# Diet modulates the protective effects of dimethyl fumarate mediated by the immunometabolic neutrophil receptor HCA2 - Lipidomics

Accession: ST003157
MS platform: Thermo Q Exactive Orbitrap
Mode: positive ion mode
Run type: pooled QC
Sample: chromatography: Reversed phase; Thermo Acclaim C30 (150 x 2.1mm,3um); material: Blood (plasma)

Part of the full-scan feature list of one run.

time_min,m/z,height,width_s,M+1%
9.14,1896.419,4.1e6,13,-
9.14,2688.971,4.0e6,13,-
9.14,770.056,3.2e6,17,-
9.14,721.477,2.7e6,20,-
9.14,2330.667,2.4e6,24,122
9.14,1619.101,1.9e6,20,-
9.14,1193.321,1.6e6,27,225
9.14,1985.388,1.2e6,30,-
9.20,1964.393,3.4e6,17,120
9.20,1569.603,2.8e6,20,117
9.20,1582.098,2.6e6,23,106
9.20,1921.421,2.6e6,17,-
9.20,1206.328,2.0e6,26,149
9.20,1960.384,2.0e6,27,-
9.20,1606.608,1.3e6,27,217
9.20,2391.674,9.0e5,30,-
9.26,1577.134,4.9e6,17,142
9.26,2336.192,4.2e6,17,56
9.26,1594.171,3.9e6,17,-
9.26,2348.694,3.7e6,33,-
9.26,1606.099,2.9e6,36,100
9.26,651.532,2.3e6,14,-
9.26,1596.106,1.8e6,36,73
9.26,1585.107,1.7e6,27,184
9.26,2352.684,1.3e6,20,-
9.26,1972.385,1.3e6,20,-
9.26,1985.888,1.2e6,23,-
9.32,1524.097,5.5e6,13,99
9.32,1598.621,2.8e6,23,106
9.32,1198.354,2.5e6,12,119
9.32,1579.146,2.5e6,10,-
9.32,1547.081,1.5e6,12,-
9.32,1611.631,1.5e6,10,132
9.32,1197.348,1.4e6,12,-
9.37,577.519,4.6e6,12,-
9.37,625.518,3.9e6,15,46
9.37,1632.113,3.0e6,12,92
9.37,822.538,2.2e6,19,53
9.37,1240.829,1.8e6,12,-
9.37,1219.341,1.8e6,12,127
